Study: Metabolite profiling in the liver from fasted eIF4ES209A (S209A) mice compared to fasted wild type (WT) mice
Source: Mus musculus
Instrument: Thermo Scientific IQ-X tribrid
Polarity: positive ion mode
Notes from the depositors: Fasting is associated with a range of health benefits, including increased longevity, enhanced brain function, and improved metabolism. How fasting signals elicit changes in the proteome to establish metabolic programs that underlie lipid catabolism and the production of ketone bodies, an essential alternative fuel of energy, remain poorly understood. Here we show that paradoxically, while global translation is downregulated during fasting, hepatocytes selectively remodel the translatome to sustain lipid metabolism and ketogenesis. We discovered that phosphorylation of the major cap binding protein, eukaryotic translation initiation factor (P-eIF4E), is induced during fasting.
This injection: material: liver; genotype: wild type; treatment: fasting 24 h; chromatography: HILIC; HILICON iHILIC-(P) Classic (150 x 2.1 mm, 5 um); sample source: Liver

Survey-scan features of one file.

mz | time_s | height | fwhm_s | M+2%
143.082 | 292 | 4.6e5 | 11 | -
144.066 | 292 | 3.7e5 | 11 | -
322.107 | 292 | 3.5e5 | 14 | -
189.097 | 292 | 2.9e5 | 11 | -
189.079 | 292 | 2.6e5 | 11 | -
190.085 | 292 | 2.6e5 | 11 | -
102.055 | 292 | 2.3e5 | 12 | -
106.086 | 292 | 2.0e5 | 9 | -
261.127 | 292 | 1.8e5 | 12 | -
189.100 | 292 | 1.3e5 | 11 | -
83.060 | 292 | 1.2e5 | 12 | -
126.055 | 292 | 7.0e4 | 14 | -
324.130 | 292 | 3.7e4 | 17 | -
399.150 | 294 | 1.5e5 | 11 | -
206.103 | 294 | 1.2e5 | 9 | -
246.124 | 294 | 9.9e4 | 11 | -
570.192 | 294 | 9.0e4 | 12 | -
262.111 | 294 | 8.7e4 | 9 | -
233.150 | 294 | 4.2e4 | 6 | -
130.086 | 296 | 4.6e5 | 9 | -
320.182 | 296 | 3.2e5 | 9 | -
717.200 | 296 | 1.0e5 | 11 | -
224.128 | 296 | 7.3e4 | 8 | -
739.182 | 296 | 6.2e4 | 9 | -
234.098 | 296 | 4.4e4 | 9 | -
132.096 | 297 | 5.4e5 | 8 | -
381.086 | 297 | 3.9e5 | 14 | -
86.099 | 297 | 2.9e5 | 6 | -
132.094 | 297 | 2.4e5 | 11 | -
626.388 | 297 | 1.9e5 | 6 | -
490.199 | 297 | 1.6e5 | 8 | -
132.111 | 297 | 1.5e5 | 8 | -
174.113 | 297 | 1.4e5 | 8 | -
200.122 | 297 | 1.4e5 | 6 | -
630.359 | 297 | 1.4e5 | 9 | -
397.060 | 297 | 1.1e5 | 9 | -
132.113 | 297 | 1.0e5 | 6 | -
514.312 | 297 | 9.9e4 | 9 | -
337.161 | 297 | 9.4e4 | 6 | -
324.111 | 297 | 8.7e4 | 6 | -
204.087 | 297 | 7.3e4 | 14 | -
213.124 | 297 | 7.3e4 | 28 | -
225.090 | 297 | 7.1e4 | 8 | -
180.102 | 297 | 6.6e4 | 17 | -
132.502 | 297 | 6.5e4 | 6 | -
304.158 | 297 | 5.5e4 | 12 | -
370.234 | 297 | 4.3e4 | 8 | -
200.184 | 297 | 4.1e4 | 29 | -
242.139 | 297 | 3.7e4 | 11 | -
312.112 | 299 | 5.5e5 | 8 | -
133.099 | 299 | 3.7e5 | 9 | -
378.134 | 299 | 3.1e5 | 15 | -
259.104 | 299 | 2.1e5 | 8 | -
179.005 | 299 | 1.5e5 | 6 | -
360.202 | 299 | 8.5e4 | 9 | -
131.704 | 299 | 5.9e4 | 6 | -
262.129 | 300 | 3.0e5 | 8 | -
318.132 | 300 | 1.7e5 | 8 | -
284.126 | 300 | 1.0e5 | 6 | -
113.000 | 300 | 9.8e4 | 11 | -
187.037 | 302 | 2.9e5 | 9 | -
209.092 | 302 | 1.2e5 | 8 | -
288.192 | 303 | 2.0e5 | 33 | -
140.068 | 305 | 3.7e5 | 9 | -
364.246 | 305 | 3.1e5 | 14 | -
117.750 | 305 | 2.2e5 | 11 | -
156.042 | 305 | 1.6e5 | 6 | -
273.121 | 305 | 1.2e5 | 6 | -
176.092 | 305 | 1.1e5 | 6 | -
329.174 | 306 | 5.4e5 | 8 | -
469.324 | 306 | 5.0e5 | 6 | -
200.176 | 306 | 1.1e5 | 14 | -
80.300 | 306 | 8.1e4 | 7 | -
204.138 | 308 | 4.0e5 | 12 | -
118.078 | 308 | 3.8e5 | 10 | -
407.240 | 308 | 3.3e5 | 7 | -
204.892 | 308 | 9.3e4 | 12 | -
203.359 | 308 | 8.7e4 | 12 | -
138.043 | 309 | 4.8e5 | 10 | -
118.097 | 309 | 2.3e5 | 12 | -
205.121 | 311 | 5.4e5 | 10 | -
85.028 | 311 | 4.5e5 | 12 | -
303.192 | 311 | 4.1e5 | 9 | -
145.050 | 311 | 4.1e5 | 12 | -
291.070 | 311 | 3.6e5 | 18 | -
118.100 | 311 | 8.2e4 | 11 | -
144.102 | 312 | 1.2e5 | 14 | -
559.152 | 312 | 1.1e5 | 7 | -
176.139 | 312 | 1.0e5 | 27 | -
480.177 | 312 | 5.3e4 | 8 | -
120.093 | 314 | 5.5e5 | 17 | -
186.113 | 314 | 4.5e5 | 9 | -
132.096 | 314 | 3.0e5 | 8 | -
120.094 | 314 | 1.8e5 | 15 | -
307.044 | 314 | 1.4e5 | 21 | -
202.119 | 315 | 2.8e5 | 8 | -
86.099 | 315 | 2.1e5 | 9 | -
133.099 | 315 | 1.8e5 | 9 | -
76.461 | 315 | 1.0e5 | 8 | -
76.463 | 315 | 7.5e4 | 8 | -
